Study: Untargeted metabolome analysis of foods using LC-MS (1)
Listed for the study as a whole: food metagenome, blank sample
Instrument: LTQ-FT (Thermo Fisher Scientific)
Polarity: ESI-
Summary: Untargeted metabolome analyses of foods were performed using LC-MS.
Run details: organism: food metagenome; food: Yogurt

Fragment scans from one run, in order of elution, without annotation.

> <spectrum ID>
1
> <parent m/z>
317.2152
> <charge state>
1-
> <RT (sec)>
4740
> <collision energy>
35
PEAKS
299.210   100, 301.256   3

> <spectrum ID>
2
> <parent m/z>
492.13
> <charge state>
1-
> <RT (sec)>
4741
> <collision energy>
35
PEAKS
456.225   100, 454.213   54, 455.333   21, 445.361   8, 457.342   5,
474.090   5, 200.882   2, 412.289   2

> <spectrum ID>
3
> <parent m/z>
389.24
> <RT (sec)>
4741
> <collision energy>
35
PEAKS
371.069   100, 233.155   55, 372.074   39, 345.163   28, 329.313   16,
343.096   15, 346.025   14, 205.196   13, 352.987   11, 219.221   11,
335.045   9, 171.151   8, 289.098   7, 372.815   7, 162.875   6,
311.203   6, 191.133   5, 215.175   5, 172.803   5, 147.986   4,
187.214   4, 331.913   4, 339.387   4, 353.708   4, 293.946   3,
261.241   3, 305.061   3, 315.292   3, 245.298   3, 271.138   3,
157.169   3, 177.148   2, 351.946   2, 320.975   2, 368.088   2,
159.142   2

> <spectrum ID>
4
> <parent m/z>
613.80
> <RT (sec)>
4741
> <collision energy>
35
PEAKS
567.537   100, 595.377   58, 578.372   36, 591.008   19, 485.453   18,
517.217   18, 525.281   17, 596.797   13, 484.530   13, 471.329   12,
515.299   11, 598.681   11, 423.692   11, 568.274   10, 465.855   9,
508.030   9, 269.852   8, 545.408   7, 569.188   7, 524.632   6,
558.125   6, 584.046   5, 533.374   5, 527.702   4, 565.629   3,
552.084   3, 579.194   3

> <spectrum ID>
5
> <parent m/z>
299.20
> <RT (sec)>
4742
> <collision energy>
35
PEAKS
281.196   100, 283.202   66, 256.157   19, 263.241   15, 253.287   14,
239.098   9, 237.226   7, 279.186   4, 271.304   4, 230.967   4,
264.044   4, 227.201   3, 282.180   3, 285.093   3, 280.085   3,
284.096   2, 186.012   2, 267.174   2, 225.047   2, 230.007   2

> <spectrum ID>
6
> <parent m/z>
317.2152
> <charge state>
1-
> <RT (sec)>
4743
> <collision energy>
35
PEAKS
299.262   100, 301.230   2

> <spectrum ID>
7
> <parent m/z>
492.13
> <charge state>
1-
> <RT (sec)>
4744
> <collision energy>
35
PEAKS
456.218   100, 454.230   50, 455.276   34, 445.904   11, 445.166   6,
457.256   5, 436.088   4, 449.083   4, 474.292   4, 482.966   3,
473.410   3, 417.305   3, 465.208   2, 469.040   2

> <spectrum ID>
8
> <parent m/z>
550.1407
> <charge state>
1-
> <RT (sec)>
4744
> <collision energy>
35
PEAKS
454.238   100, 514.024   57, 219.856   48, 201.924   16, 503.665   12,
532.228   11, 521.132   9, 533.162   9, 505.442   8, 315.918   7,
504.330   5, 408.501   5, 466.462   5, 426.326   4, 460.113   4,
517.853   4, 419.266   3, 531.418   3, 461.533   3, 482.138   3,
228.181   3, 512.270   3, 292.893   2, 420.080   2, 400.307   2,
487.870   2

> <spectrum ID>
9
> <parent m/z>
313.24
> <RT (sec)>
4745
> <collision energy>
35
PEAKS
295.230   100, 201.172   43, 269.301   32, 251.288   20, 171.061   19,
277.164   17, 253.295   8, 183.161   8, 293.241   7, 185.156   6,
296.719   5, 267.062   4, 154.962   3, 297.359   3, 165.060   3,
211.115   2, 167.177   2, 138.991   2, 241.250   2

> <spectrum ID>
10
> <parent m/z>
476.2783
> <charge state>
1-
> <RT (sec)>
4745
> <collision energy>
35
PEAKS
279.337   100, 458.381   4, 457.724   4, 432.279   2

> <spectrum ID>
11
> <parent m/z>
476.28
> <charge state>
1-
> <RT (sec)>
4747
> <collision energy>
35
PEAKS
279.220   100, 457.956   4, 213.941   3, 440.189   3

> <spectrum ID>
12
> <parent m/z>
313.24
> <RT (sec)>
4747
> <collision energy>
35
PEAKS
295.264   100, 269.190   27, 201.050   26, 277.329   25, 171.149   11,
267.270   9, 255.285   7, 197.172   7, 268.301   5, 233.146   5,
199.021   4, 185.152   4, 297.265   3, 248.977   3, 180.940   2

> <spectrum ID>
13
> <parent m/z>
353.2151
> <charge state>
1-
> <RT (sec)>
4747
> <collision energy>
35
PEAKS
335.257   100, 337.244   29, 259.126   17, 309.243   16, 295.189   5,
257.200   4, 277.255   4, 167.176   4, 241.260   3, 317.074   3,
283.218   3, 271.300   2, 170.983   2

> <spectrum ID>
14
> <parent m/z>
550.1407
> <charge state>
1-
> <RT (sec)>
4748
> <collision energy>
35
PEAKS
454.245   100, 219.908   84, 514.272   40, 201.808   22, 503.606   10,
532.148   8, 166.823   7, 512.279   5, 533.262   4, 505.086   4,
217.974   4, 443.309   4, 477.955   3, 507.131   3, 474.063   3,
535.385   3, 513.533   3, 199.837   3, 462.490   3, 234.889   3

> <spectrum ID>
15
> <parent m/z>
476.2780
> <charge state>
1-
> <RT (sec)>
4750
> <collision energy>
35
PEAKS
279.262   100, 457.726   2

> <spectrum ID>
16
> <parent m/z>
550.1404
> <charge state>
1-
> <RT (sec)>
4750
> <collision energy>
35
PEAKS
454.186   100, 219.830   86, 514.106   52, 531.601   24, 201.899   23,
512.323   15, 491.426   9, 418.129   8, 503.797   6, 532.376   5,
506.869   4, 198.013   4, 496.986   4, 522.164   4, 439.654   3,
477.758   3, 432.481   3, 220.807   3, 177.937   3, 502.533   3,
476.323   3, 447.302   3, 345.693   3, 366.893   2, 478.374   2,
450.019   2, 426.303   2, 258.249   2

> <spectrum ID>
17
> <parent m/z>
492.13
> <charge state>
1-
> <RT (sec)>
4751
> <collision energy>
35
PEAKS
456.235   100, 454.217   35, 455.475   14, 473.431   7, 457.055   3,
445.236   3, 474.407   2

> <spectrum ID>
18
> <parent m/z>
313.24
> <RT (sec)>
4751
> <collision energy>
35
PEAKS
295.342   100, 269.300   40, 201.205   28, 185.141   18, 297.312   18,
171.202   13, 277.330   13, 267.287   12, 253.211   10, 183.058   8,
199.147   8, 213.096   7, 225.133   5, 249.253   4, 157.024   4,
270.242   4, 283.298   3, 155.060   3, 229.176   3, 233.029   3,
187.119   3, 165.136   3, 226.893   2, 140.997   2

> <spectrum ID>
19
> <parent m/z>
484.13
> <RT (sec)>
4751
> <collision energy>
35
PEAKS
448.252   100, 466.462   7, 446.154   5, 406.022   5, 424.040   5,
465.494   3, 396.308   3, 469.545   3, 475.047   3, 438.108   2,
209.869   2, 217.841   2, 449.116   2, 427.155   2

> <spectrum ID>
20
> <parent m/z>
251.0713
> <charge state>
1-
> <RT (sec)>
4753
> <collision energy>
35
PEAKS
214.942   100, 209.251   97, 233.249   69, 206.984   65, 223.071   46,
222.095   40, 194.158   22, 165.061   22, 166.979   20, 160.953   19,
183.061   12, 195.213   10, 178.966   10, 109.005   9, 79.931   8,
81.102   7, 153.096   7, 236.297   7, 120.927   7, 221.003   6,
176.103   6, 133.177   6, 212.988   5, 110.954   4

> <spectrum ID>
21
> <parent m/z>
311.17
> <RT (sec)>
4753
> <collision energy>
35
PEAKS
182.978   100, 293.209   99, 183.932   27, 249.310   19, 197.004   14,
267.311   13, 224.994   11, 198.033   9, 265.247   7, 247.255   6,
253.225   6, 294.113   5, 239.097   4, 251.284   4, 214.989   4,
170.172   3, 227.278   3, 225.933   3, 211.180   3, 199.101   2,
212.091   2, 187.186   2

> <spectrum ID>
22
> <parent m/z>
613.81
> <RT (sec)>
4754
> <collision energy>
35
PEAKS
567.224   100, 577.416   100, 435.366   56, 596.935   56, 439.359   50,
588.959   48, 517.164   47, 522.767   44, 441.682   41, 585.072   40,
534.578   33, 345.175   32, 578.330   32, 315.120   30, 550.228   29,
566.132   29, 211.063   28, 523.930   27, 549.398   26, 596.188   22,
282.090   22, 569.062   21, 300.813   18, 586.120   17, 425.379   15,
346.065   15, 460.292   14, 542.991   14, 569.737   13, 595.219   13,
395.475   12, 270.068   11, 414.174   9, 299.250   8

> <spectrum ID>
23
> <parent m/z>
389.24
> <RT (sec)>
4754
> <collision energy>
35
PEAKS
371.340   100, 219.046   22, 303.324   21, 372.392   20, 157.066   19,
373.175   17, 353.286   16, 352.296   14, 245.090   10, 233.149   9,
158.935   8, 227.189   7, 339.350   7, 343.247   6, 185.115   6,
345.024   6, 383.168   5, 250.305   4, 285.174   4, 173.114   4,
347.007   4, 294.988   4, 201.221   4, 191.052   3, 228.976   3,
231.134   3, 361.212   3, 333.324   2, 349.286   2, 309.068   2,
215.045   2, 354.197   2

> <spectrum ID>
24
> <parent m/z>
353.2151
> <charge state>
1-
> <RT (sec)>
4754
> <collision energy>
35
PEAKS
335.210   100, 337.372   23, 259.249   13, 309.160   12, 336.086   6,
317.019   4, 171.067   4, 333.062   3, 325.164   3, 280.840   3,
285.162   3, 258.297   2, 269.085   2, 182.966   2

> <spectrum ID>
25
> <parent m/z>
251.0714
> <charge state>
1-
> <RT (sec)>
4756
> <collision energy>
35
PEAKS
207.090   100, 232.978   63, 214.947   48, 223.098   33, 209.212   26,
183.034   19, 124.894   19, 222.164   14, 234.927   14, 149.177   14,
204.936   9, 193.057   9, 100.909   8, 180.850   8, 167.022   7,
203.032   4, 94.946   3, 178.991   2, 168.858   2

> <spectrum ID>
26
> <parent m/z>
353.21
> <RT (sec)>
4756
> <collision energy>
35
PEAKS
335.301   100, 259.223   23, 337.187   16, 309.186   8, 336.134   7,
173.028   6, 181.044   4, 317.262   3, 199.038   3, 262.997   3,
200.245   3, 183.816   3, 170.967   2, 284.961   2, 307.358   2,
130.897   2

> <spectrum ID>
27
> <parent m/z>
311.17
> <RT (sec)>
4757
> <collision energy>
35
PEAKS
182.989   100, 293.250   76, 267.272   14, 183.985   14, 197.064   9,
239.133   6, 225.219   6, 198.044   6, 265.094   6, 247.264   4,
169.953   4, 211.022   4, 212.038   3, 185.154   3, 275.175   3,
223.224   3, 142.982   2, 253.210   2, 150.933   2

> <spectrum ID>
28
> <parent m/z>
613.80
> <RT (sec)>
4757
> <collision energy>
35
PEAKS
567.784   100, 577.341   62, 595.605   39, 583.012   36, 500.249   33,
359.373   28, 470.269   28, 282.304   27, 568.444   27, 576.160   24,
529.570   24, 547.730   24, 537.143   23, 566.995   22, 597.438   21,
443.508   21, 543.642   20, 517.212   19, 541.579   19, 469.325   18,
454.187   17, 459.086   17, 562.251   17, 551.634   17, 418.957   16,
578.279   15, 414.276   14, 573.417   14, 525.303   14, 412.042   13,
559.908   12, 310.274   12, 446.229   9, 554.112   8, 569.229   7,
591.860   7

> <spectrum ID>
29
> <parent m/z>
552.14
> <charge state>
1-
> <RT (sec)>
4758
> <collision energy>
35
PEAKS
221.855   100, 456.334   97, 455.329   41, 219.849   35, 515.555   27,
506.110   22, 533.625   21, 203.836   20, 220.787   17, 516.469   14,
514.001   13, 523.321   12, 454.114   10, 340.823   9, 505.040   9,
464.046   9, 542.777   9, 534.369   9, 231.740   6, 473.563   6,
489.111   6, 242.201   6, 538.518   6, 394.362   5, 508.187   5,
259.981   4, 437.944   4, 426.122   3, 531.069   3, 340.025   3,
257.892   3, 305.255   3, 462.338   3, 494.364   3, 399.269   2,
236.111   2

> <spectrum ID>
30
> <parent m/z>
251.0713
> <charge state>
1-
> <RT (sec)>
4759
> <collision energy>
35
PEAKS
214.852   100, 233.123   97, 207.064   59, 223.134   38, 222.147   25,
236.161   15, 180.178   14, 97.052   13, 197.183   12, 155.128   12,
206.085   11, 160.831   10, 141.056   9, 110.930   8, 144.882   7,
163.066   7, 190.852   5, 83.058   5, 100.943   4, 232.283   4,
235.249   4, 183.063   3

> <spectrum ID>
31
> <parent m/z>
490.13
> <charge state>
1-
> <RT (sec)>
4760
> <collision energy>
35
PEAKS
454.297   100, 453.667   10, 455.274   5, 471.125   4, 291.169   4,
394.330   3, 452.425   3, 442.220   2, 471.810   2

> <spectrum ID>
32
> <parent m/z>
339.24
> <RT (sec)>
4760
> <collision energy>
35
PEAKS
321.286   100, 183.051   28, 323.270   15, 295.112   10, 255.000   4,
184.090   4, 275.997   3, 293.089   3, 240.140   3, 321.997   2,
311.131   2

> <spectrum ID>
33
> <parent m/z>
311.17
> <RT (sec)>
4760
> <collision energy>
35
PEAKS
183.073   100, 293.221   81, 267.292   24, 184.058   21, 197.070   14,
265.049   8, 283.309   7, 212.175   5, 236.128   5, 239.215   4,
198.225   4, 254.999   4, 225.281   3, 293.931   2

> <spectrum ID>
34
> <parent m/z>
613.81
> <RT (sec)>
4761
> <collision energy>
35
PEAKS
569.390   100, 596.204   98, 398.249   81, 542.089   57, 567.211   53,
460.174   48, 380.366   47, 587.924   46, 568.427   37, 578.299   37,
550.168   31, 577.271   30, 513.609   29, 571.514   25, 558.974   24,
524.846   24, 365.315   22, 553.534   22, 573.811   21, 529.379   21,
195.204   20, 497.601   18, 452.481   17, 481.059   17, 579.249   16,
519.110   16, 520.092   15, 598.954   15, 414.091   14, 575.278   14,
219.163   13, 575.943   13, 270.045   12, 560.157   12, 496.217   10,
477.171   9

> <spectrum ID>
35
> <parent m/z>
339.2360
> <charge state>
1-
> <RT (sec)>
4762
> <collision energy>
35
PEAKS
321.267   100, 183.034   29, 323.254   13, 295.257   8, 292.848   7,
238.917   4, 183.974   2, 197.087   2

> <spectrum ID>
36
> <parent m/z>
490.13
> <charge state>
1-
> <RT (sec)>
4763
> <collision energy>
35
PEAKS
454.262   100, 471.912   14, 473.149   4, 443.841   4, 444.901   3,
327.012   3, 255.312   2, 400.035   2, 455.447   2

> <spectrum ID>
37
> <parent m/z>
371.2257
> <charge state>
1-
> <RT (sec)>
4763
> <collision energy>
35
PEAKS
353.302   100, 327.263   5, 325.033   4, 335.249   3, 355.186   3,
313.359   2

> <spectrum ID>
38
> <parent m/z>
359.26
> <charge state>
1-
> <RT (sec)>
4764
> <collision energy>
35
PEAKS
341.350   100, 343.285   9, 323.021   4, 325.226   3, 324.259   2,
315.081   2

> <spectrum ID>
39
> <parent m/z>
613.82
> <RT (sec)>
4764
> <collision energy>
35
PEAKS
595.672   100, 596.363   78, 567.219   77, 581.172   40, 525.511   40,
393.297   36, 496.285   26, 458.139   26, 550.969   26, 431.205   25,
315.006   22, 351.097   21, 555.244   21, 523.515   19, 518.482   18,
264.770   14, 198.980   14, 578.277   13, 389.235   13, 569.597   13,
201.090   10, 568.173   10, 527.075   9, 536.990   9, 507.193   9,
452.528   8, 506.151   7, 223.832   7, 583.255   7, 577.096   6,
538.292   6

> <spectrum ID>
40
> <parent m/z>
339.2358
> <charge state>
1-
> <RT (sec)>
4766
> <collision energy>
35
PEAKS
321.296   100, 182.914   17, 323.281   11, 197.111   5, 294.865   4,
183.894   3, 245.188   2
